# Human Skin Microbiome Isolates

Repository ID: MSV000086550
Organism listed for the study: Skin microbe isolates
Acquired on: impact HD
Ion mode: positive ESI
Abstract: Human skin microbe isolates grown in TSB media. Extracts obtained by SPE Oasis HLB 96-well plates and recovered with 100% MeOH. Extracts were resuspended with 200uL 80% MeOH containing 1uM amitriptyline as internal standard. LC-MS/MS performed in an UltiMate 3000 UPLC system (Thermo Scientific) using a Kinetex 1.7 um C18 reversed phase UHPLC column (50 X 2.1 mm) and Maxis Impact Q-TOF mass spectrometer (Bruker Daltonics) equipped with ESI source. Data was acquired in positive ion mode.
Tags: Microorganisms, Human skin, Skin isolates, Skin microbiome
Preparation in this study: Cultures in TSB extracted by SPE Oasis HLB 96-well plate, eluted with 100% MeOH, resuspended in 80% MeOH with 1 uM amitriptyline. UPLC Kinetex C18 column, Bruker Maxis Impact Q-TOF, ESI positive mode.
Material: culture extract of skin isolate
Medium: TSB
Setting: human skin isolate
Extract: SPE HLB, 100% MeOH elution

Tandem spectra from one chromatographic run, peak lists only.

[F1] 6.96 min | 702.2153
162.053 100
194.983 38
223.048 26
284.998 15
299.051 32
355.061 60
356.061 31
359.020 34
371.092 28
429.085 19

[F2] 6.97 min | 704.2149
162.054 100
194.984 45
223.047 17
284.997 16
299.048 21
355.061 42
356.062 18
359.020 20
509.450 16
537.485 12

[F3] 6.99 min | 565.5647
281.282 15
282.267 96
283.269 19
299.294 25
309.315 15
310.300 100
311.301 23
312.312 7
327.327 23

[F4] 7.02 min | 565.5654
281.282 13
282.267 100
283.268 27
284.276 5
299.293 19
309.316 14
310.300 93
311.303 25
327.325 19
328.330 7

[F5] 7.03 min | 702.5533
162.054 100
163.987 20
194.984 74
223.048 12
355.061 21
359.020 18
509.455 21
537.493 12
559.467 13
700.487 15

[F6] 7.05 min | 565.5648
281.281 20
282.266 100
283.271 16
299.295 18
300.298 4
309.315 14
310.300 90
311.303 21
327.327 23
565.565 4

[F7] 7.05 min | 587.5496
393.963 4
414.976 2
475.987 5
558.016 21
559.017 2
585.433 11
587.549 100

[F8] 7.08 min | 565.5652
281.282 15
282.266 100
283.271 18
299.293 21
300.296 6
309.315 21
310.300 84
311.301 21
327.326 16
328.330 5

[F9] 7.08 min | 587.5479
184.867 4
393.969 2
437.183 3
455.987 5
475.984 9
558.014 25
559.019 2
585.429 4
586.047 10
587.547 100

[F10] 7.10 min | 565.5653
281.283 19
282.266 100
283.269 28
299.294 21
309.314 16
310.300 85
311.304 22
327.326 18
328.332 6
565.566 5

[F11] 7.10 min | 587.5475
80.915 3
393.977 2
413.970 3
455.983 2
558.012 28
585.318 2
585.431 7
587.548 100

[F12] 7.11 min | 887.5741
162.053 7
299.246 3
300.246 3
551.504 12
552.506 6
645.349 8
646.346 2
647.357 1
884.609 1
887.576 100

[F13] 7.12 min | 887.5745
162.052 5
299.248 3
300.246 1
551.501 12
552.503 5
553.507 1
645.346 12
646.347 4
722.469 1
887.574 100

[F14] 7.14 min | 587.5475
393.963 3
413.977 2
475.983 4
494.012 2
558.016 19
559.022 2
585.435 2
585.480 2
587.547 100

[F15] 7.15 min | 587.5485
455.983 2
475.990 4
558.013 14
585.438 3
586.040 4
587.549 100

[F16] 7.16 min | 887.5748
162.053 13
299.247 6
327.279 3
551.501 31
552.503 8
553.511 4
645.344 11
646.346 5
722.469 2
887.572 100

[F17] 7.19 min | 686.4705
120.940 54
162.054 28
163.986 100
401.199 21
523.470 85
524.471 23
545.457 44
546.453 28
643.429 42
644.442 23

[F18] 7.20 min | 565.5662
281.282 14
282.267 100
283.270 24
299.294 16
309.317 13
310.300 85
311.303 21
327.328 18
328.328 5

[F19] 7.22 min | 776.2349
223.046 26
225.028 12
284.997 21
299.051 39
355.061 100
356.062 36
357.058 18
359.021 29
371.091 20
429.083 15

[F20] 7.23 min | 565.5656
281.282 16
282.266 100
283.269 23
299.293 17
300.298 4
309.316 15
310.299 97
311.303 24
327.326 15
565.564 5

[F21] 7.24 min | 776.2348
223.047 37
284.996 34
299.051 46
355.061 100
356.062 38
357.061 18
359.019 42
360.023 16
371.093 31
429.082 17

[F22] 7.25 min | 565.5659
281.282 17
282.266 100
283.270 22
299.294 17
300.297 5
309.315 19
310.300 98
311.302 23
327.327 16
565.565 4

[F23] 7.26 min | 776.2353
223.046 36
225.027 14
284.997 29
299.049 55
355.061 100
356.062 43
357.060 20
359.019 43
371.093 25
429.083 18

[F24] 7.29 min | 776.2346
223.046 37
225.028 19
284.998 29
299.049 59
355.060 100
356.061 38
357.059 20
359.020 42
371.092 35
429.081 23

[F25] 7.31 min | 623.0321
331.945 14
393.963 20
413.971 15
415.966 14
455.982 19
475.989 22
477.986 39
540.004 100
558.016 32
623.032 80

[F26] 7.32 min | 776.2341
223.046 31
284.996 28
299.049 60
300.052 21
355.061 100
356.062 35
357.062 36
359.020 43
371.093 27
429.083 20

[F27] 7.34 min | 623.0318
331.944 14
393.963 25
413.970 15
415.966 14
455.983 19
475.990 24
477.986 39
540.004 100
558.015 31
623.031 82

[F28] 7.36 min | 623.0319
331.943 12
393.964 24
413.971 15
415.966 16
455.984 19
475.990 23
477.985 40
540.004 100
558.014 32
623.032 80

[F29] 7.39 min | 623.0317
331.944 12
393.963 26
413.970 15
415.967 14
455.983 20
475.989 23
477.985 37
540.004 100
558.016 33
623.031 80

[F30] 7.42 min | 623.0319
331.945 13
393.964 25
413.971 16
415.966 14
455.983 21
475.990 23
477.986 41
540.004 100
558.014 35
623.032 84

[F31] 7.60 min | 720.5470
194.982 7
255.217 25
256.220 6
283.251 100
284.253 20
311.283 29
312.286 5
497.273 7
720.546 10

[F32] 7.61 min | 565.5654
281.283 15
282.267 100
283.271 21
299.294 24
309.315 21
310.299 91
311.302 23
327.326 19

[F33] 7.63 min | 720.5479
194.983 17
255.217 23
256.221 6
283.251 100
284.253 33
311.283 30
312.287 10
497.274 14
551.501 13
720.539 13

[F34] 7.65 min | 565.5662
281.282 17
282.267 96
283.272 17
299.293 17
300.293 5
309.314 13
310.301 100
311.303 23
312.302 4
327.329 18

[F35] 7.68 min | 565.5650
281.282 14
282.266 100
283.272 20
284.275 6
299.292 23
309.316 18
310.299 98
311.302 27
327.327 14
328.330 5

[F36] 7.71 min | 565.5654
281.282 18
282.267 100
283.268 12
284.279 5
299.295 15
309.311 11
310.298 100
311.303 18
327.326 20
565.565 9

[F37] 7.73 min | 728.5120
194.983 58
283.248 10
370.325 18
537.485 13
648.553 100
649.558 56
650.559 12
685.438 32
686.437 16
725.435 12

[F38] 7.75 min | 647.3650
95.053 1
189.145 2
291.100 3
347.164 3
441.289 2
509.453 3
645.474 2
647.364 100

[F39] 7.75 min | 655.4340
269.237 6
283.250 11
297.268 9
311.282 11
417.234 6
445.270 43
446.272 15
460.291 100
461.293 45
655.437 94

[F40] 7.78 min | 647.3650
147.090 3
291.097 2
347.170 4
441.287 8
509.452 5
591.394 2
608.424 5
644.517 2
645.491 2
647.366 100

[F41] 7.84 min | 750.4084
124.060 12
198.956 7
709.383 100
710.384 72
711.386 70
712.384 31
713.390 6

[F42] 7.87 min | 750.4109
693.362 4
709.383 100
710.386 64
711.384 77
712.382 36

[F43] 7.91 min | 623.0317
331.944 15
393.964 25
413.972 15
415.967 16
455.983 21
475.990 24
477.985 37
540.004 100
558.016 32
623.031 84

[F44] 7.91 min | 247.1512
107.031 10
120.054 5
124.060 100
125.064 6
148.063 23
165.092 6

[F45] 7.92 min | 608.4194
283.246 5
309.317 4
437.188 11
605.398 5
605.471 4
608.416 100

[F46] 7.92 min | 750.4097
198.954 4
693.349 4
709.383 100
710.385 48
711.383 51
712.385 24
713.385 5

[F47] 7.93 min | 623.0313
331.944 13
393.963 25
413.970 18
415.966 16
455.984 23
475.990 24
477.986 41
540.003 100
558.015 34
623.032 79

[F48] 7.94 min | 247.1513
107.031 10
120.053 6
124.060 100
125.064 7
148.063 22
165.092 12

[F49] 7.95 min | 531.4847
363.165 8
529.275 7
529.419 6
531.482 100

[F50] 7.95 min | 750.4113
283.250 37
284.253 6
311.283 30
312.286 7
709.383 100
710.384 40
711.382 49
712.384 18
748.571 7

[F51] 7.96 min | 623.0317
331.945 12
393.964 22
413.970 18
415.965 15
455.983 18
475.990 22
477.986 38
540.004 100
558.014 33
623.031 81

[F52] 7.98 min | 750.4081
283.251 98
284.255 17
311.283 100
312.288 18
510.346 9
709.381 85
710.386 50
711.381 46
712.387 15
748.576 16

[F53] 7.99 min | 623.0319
331.945 14
393.963 28
413.971 15
415.965 14
455.983 19
475.988 23
477.985 41
540.003 100
558.014 33
623.031 83

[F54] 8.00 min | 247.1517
83.027 4
107.031 13
124.060 100
125.064 5
148.062 28
165.091 10

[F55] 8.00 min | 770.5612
283.250 80
284.255 19
311.283 100
312.286 32
340.311 46
341.317 15
368.345 42
380.306 16
408.339 17
770.559 73

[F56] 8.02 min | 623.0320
331.944 16
393.963 23
413.971 15
415.968 15
455.982 22
475.990 24
477.986 36
540.004 100
558.015 32
623.032 84

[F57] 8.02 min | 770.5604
283.250 100
284.253 20
311.284 97
312.289 17
340.311 44
341.313 9
368.345 30
369.348 12
380.305 11
770.558 55

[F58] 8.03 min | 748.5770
194.984 13
283.250 100
284.254 19
311.284 93
312.285 27
709.381 62
710.386 36
711.380 18
712.384 7
748.577 17

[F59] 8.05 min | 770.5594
283.250 100
284.255 34
311.285 87
312.286 27
340.314 38
341.316 14
368.344 29
646.569 15
767.481 13
770.560 71

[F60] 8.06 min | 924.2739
223.047 18
284.998 18
299.048 32
355.061 100
356.061 29
359.022 48
371.094 49
429.082 43
430.087 16
445.115 17
